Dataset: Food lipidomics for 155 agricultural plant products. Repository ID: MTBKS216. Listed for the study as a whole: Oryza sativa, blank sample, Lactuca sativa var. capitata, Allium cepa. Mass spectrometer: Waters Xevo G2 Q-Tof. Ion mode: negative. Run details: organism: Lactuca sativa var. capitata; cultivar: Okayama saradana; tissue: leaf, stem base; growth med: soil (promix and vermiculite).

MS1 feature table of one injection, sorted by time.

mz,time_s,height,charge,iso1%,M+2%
134.866,3,6.3e2,-,-,-
180.842,3,5.2e2,-,-,-
109.046,4,1.5e2,-,-,-
162.835,4,3.0e2,-,-,-
107.026,4,1.7e2,-,-,-
109.039,4,4.9e2,-,-,-
322.712,4,4.4e2,-,-,-
197.812,5,2.9e2,-,-,-
695.465,5,2.1e2,-,-,-
184.948,5,2.0e2,-,-,-
189.860,5,2.9e2,-,-,-
132.870,5,3.8e2,-,-,-
230.768,6,1.8e2,-,-,-
257.820,6,1.7e2,-,-,-
253.001,6,2.4e2,-,-,-
255.833,6,1.9e2,-,-,-
143.865,7,1.9e2,-,-,-
136.862,7,1.5e2,-,-,-
320.718,7,3.0e2,-,-,-
341.050,7,2.2e2,-,-,-
303.942,7,2.2e2,-,-,-
322.718,8,1.9e2,-,-,-
197.811,8,2.4e2,-,-,-
168.887,8,1.8e2,-,-,-
106.041,9,1.8e2,-,-,-
182.953,9,1.8e2,-,-,-
109.041,9,4.3e2,-,-,-
178.981,9,2.3e2,-,-,-
206.974,9,3.1e2,-,-,-
187.860,10,3.4e2,-,-,-
142.886,10,1.5e2,-,-,-
276.746,10,2.2e2,-,-,-
134.868,10,3.8e2,-,-,-
184.951,10,2.0e2,-,-,-
180.923,11,2.5e2,-,-,-
189.850,11,2.1e2,-,-,-
178.973,11,4.4e2,-,-,-
197.805,11,3.6e2,-,-,-
125.876,11,2.0e2,-,-,-
341.051,11,2.0e2,-,-,-
278.737,11,1.6e2,-,-,-
210.949,11,4.9e2,-,-,-
144.883,11,2.3e2,-,-,-
303.938,11,1.9e2,-,-,-
141.867,11,1.5e2,-,-,-
137.010,11,1.9e2,-,-,-
256.955,12,2.2e2,-,-,-
324.714,12,1.5e2,-,-,-
132.869,12,3.6e2,-,-,-
223.838,12,2.0e2,-,-,-
210.951,13,4.1e2,-,-,-
320.715,13,2.2e2,-,-,-
137.007,13,1.9e2,-,-,-
180.841,13,5.2e2,-,-,-
341.047,13,2.2e2,-,-,-
167.874,13,1.6e2,-,-,-
180.923,13,6.5e2,-,-,-
404.107,13,2.0e2,-,-,-
109.041,14,5.0e2,-,-,-
182.920,14,4.8e2,-,-,-
146.968,14,3.6e2,-,-,-
106.041,14,2.6e2,-,-,-
471.078,14,2.1e2,-,-,-
149.048,14,1.5e2,-,-,-
145.948,15,5.1e2,-,-,-
471.199,15,4.6e2,-,-,-
489.089,15,3.6e2,-,-,-
685.201,15,1.7e2,-,-,-
481.115,15,5.1e2,-,-,-
431.095,15,3.0e2,-,-,-
143.035,15,6.1e2,-,-,-
134.043,15,2.8e2,-,-,-
123.056,15,2.0e2,-,-,-
387.118,15,5.4e2,-,-,-
145.952,15,3.7e2,-,-,-
167.879,15,1.6e2,-,-,-
447.093,16,6.3e2,-,-,-
715.204,16,4.1e2,-,-,-
671.469,16,2.1e2,-,-,-
425.095,16,2.0e2,-,-,-
280.902,16,1.5e2,-,-,-
213.092,16,6.1e2,-,-,-
182.971,16,4.4e2,-,-,-
429.117,16,3.7e2,-,-,-
431.103,16,3.4e2,-,-,-
296.881,16,2.2e2,-,-,-
213.019,16,2.1e2,-,-,-
142.883,16,1.5e2,-,-,-
431.198,16,4.4e2,-,-,-
619.125,16,1.5e2,-,-,-
129.976,16,4.8e2,-,-,-
387.112,16,4.3e2,-,-,-
151.042,16,3.9e2,-,-,-
114.989,16,3.5e2,-,-,-
134.049,16,2.6e2,-,-,-
127.001,16,2.3e2,-,-,-
119.034,16,1.6e2,-,-,-
275.092,17,3.3e2,-,-,-
219.016,17,2.6e2,-,-,-
101.025,17,5.4e2,-,-,-
